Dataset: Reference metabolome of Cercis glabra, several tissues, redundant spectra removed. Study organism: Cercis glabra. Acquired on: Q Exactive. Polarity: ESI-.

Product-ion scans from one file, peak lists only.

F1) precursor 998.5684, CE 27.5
278.221:1000  277.217:972  279.225:365  363.694:181  305.963:175  165.909:163  103.968:147

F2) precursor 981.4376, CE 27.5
116.929:1000  99.926:108  116.972:22  117.020:17  117.929:14  73.030:12  313.191:12

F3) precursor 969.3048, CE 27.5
433.115:1000  178.999:958  152.012:890  269.046:558  227.072:537  535.183:316  259.061:288  151.004:274
125.024:169  287.056:119  124.017:107  107.014:99  185.061:52  169.014:49  286.049:45  123.009:33
83.014:31  225.056:29  243.067:27  135.045:17  434.118:16  173.061:15  180.005:14  215.072:14
535.115:13  535.264:13  139.004:12  159.081:12

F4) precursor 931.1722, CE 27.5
447.094:1000  300.028:943  301.035:676  271.025:379  255.030:221  151.004:188  178.999:81  243.031:57
125.025:56  107.014:23  121.030:23  285.042:19  169.015:18  272.030:18  109.030:15  227.037:15
245.046:15  302.036:15  65.003:14  163.003:14  283.025:14  303.052:14  211.041:13  252.307:13
254.022:13  152.011:12  168.018:12  273.042:12

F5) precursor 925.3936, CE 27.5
88.988:1000  209.119:86  125.024:10  230.852:10

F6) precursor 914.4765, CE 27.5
125.024:1000  516.470:996  524.077:891  578.112:807  461.873:772  179.227:759

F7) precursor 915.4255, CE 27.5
463.089:1000  300.028:887  271.025:614  301.035:219  243.030:147  255.030:115  151.004:88  316.023:67
178.999:55  254.022:52  226.027:43  125.025:36  317.031:29  272.030:28  163.003:26  287.020:24
107.014:23  227.035:22  83.014:12

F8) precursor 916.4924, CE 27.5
675.116:1000  621.413:855  117.051:831  83.103:776

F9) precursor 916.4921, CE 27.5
309.205:1000  171.102:811  293.205:738  89.024:736  294.217:699  291.197:673  71.014:669  209.118:549
92.102:539  598.421:503  310.210:501  78.959:441  220.988:432  104.136:408  158.925:377

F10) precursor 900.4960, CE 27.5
291.196:1000  197.119:766  78.959:740  309.207:697  262.014:552  278.050:547  292.201:546  361.012:474
148.080:436  160.947:433

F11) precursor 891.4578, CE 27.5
116.929:1000  99.926:69  117.019:14  73.029:10  116.972:10

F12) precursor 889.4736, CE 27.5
309.208:1000  116.929:467  545.296:414  835.490:372  307.192:331  291.197:278  889.481:247  209.118:246
92.100:153  325.204:142  853.495:137  61.989:101  180.005:78  221.110:77

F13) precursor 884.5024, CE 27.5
61.988:1000  92.108:17  78.959:12

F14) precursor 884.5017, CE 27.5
61.988:1000  278.222:13

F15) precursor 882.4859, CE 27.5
61.988:1000  709.404:39  471.229:38  569.332:33  167.864:32  78.959:30  277.217:30

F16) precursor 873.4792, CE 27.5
309.208:1000  291.198:918  116.928:773  61.988:659  837.502:256  545.299:233  873.475:171  211.134:148
78.959:138  223.135:118  430.269:108

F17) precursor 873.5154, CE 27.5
61.988:1000  116.929:491  277.219:118  92.101:92

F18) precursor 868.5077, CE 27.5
61.988:1000  294.217:31  293.212:27

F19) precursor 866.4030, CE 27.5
61.988:1000

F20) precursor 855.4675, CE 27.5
323.331:1000  251.949:894  116.929:839  394.316:800  296.044:796  90.901:745  189.091:699

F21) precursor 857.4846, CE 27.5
116.929:1000  99.926:41  725.864:38  293.212:35  354.283:35  194.005:27  201.060:27  124.915:25

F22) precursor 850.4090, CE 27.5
61.988:1000  209.119:14

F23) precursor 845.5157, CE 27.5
61.988:1000  782.520:89  129.104:16  785.533:15  220.829:10

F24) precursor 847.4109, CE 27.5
441.191:1000

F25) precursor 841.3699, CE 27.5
116.929:1000  99.926:75  116.973:15

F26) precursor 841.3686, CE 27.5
116.929:1000  99.926:65  116.973:14

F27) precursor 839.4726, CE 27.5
116.929:1000  92.107:681  781.693:648  603.384:608  296.769:521  736.166:494  213.114:489  556.464:475
167.090:473  248.215:458

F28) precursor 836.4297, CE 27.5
61.988:1000  209.119:45  78.959:33  71.014:13  59.014:12

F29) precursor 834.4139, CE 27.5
61.988:1000  209.119:10

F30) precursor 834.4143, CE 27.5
61.988:1000  209.118:18

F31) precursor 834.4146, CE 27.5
61.988:1000

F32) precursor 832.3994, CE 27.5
61.988:1000  209.119:21

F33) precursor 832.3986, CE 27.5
61.988:1000  209.119:24

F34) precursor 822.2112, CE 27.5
61.988:1000  145.030:97  117.034:26  163.040:10

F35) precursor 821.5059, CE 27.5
96.960:1000  309.208:512  293.213:455  291.197:215  96.970:139  61.989:138  195.140:95  78.959:73
227.066:51  821.510:49  534.197:46  634.896:46  275.202:44  59.014:43  442.526:39  166.036:36

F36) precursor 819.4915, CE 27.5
209.120:1000  277.217:824  61.988:486  305.177:448  541.262:328  801.485:211  277.189:136  522.622:124
116.929:116  590.662:112  311.974:110  178.096:108  412.056:107  392.696:105  412.912:103  65.964:102
204.111:102  181.786:97  122.830:95  59.014:93  76.898:90

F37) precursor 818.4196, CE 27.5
61.988:1000

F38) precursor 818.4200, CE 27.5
61.988:1000  197.118:17

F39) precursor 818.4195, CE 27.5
61.988:1000  209.119:14  96.960:13  171.103:13  92.102:11  197.119:11  665.969:11  97.875:10
480.420:10  695.933:10  801.934:10

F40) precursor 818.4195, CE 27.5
61.988:1000  209.118:10

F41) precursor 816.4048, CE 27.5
61.988:1000  209.119:51  293.213:40  311.224:28  78.959:27  59.014:23  197.118:22  291.197:12
140.012:11

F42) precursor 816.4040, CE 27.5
61.988:1000  209.118:18  78.959:14

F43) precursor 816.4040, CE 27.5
61.988:1000  209.119:254  210.122:103  291.198:84  211.135:75  59.014:45  171.103:45  292.201:37
227.128:33  212.137:15  125.025:12  207.104:12  71.014:11  805.326:11  127.142:10  570.658:10

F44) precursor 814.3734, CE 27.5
61.988:1000

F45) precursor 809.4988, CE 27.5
497.466:1000  235.186:845  138.935:827  72.920:705

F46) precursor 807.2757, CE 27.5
116.929:1000  99.926:70  117.019:30  73.029:22  209.118:19  99.009:12

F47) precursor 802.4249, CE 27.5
61.988:1000  209.119:56  277.217:27  278.222:16

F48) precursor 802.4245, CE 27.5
61.988:1000  209.119:13  294.217:10

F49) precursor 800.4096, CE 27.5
61.988:1000  209.119:42  210.122:23

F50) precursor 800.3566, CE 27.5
61.988:1000

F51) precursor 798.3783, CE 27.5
61.988:1000
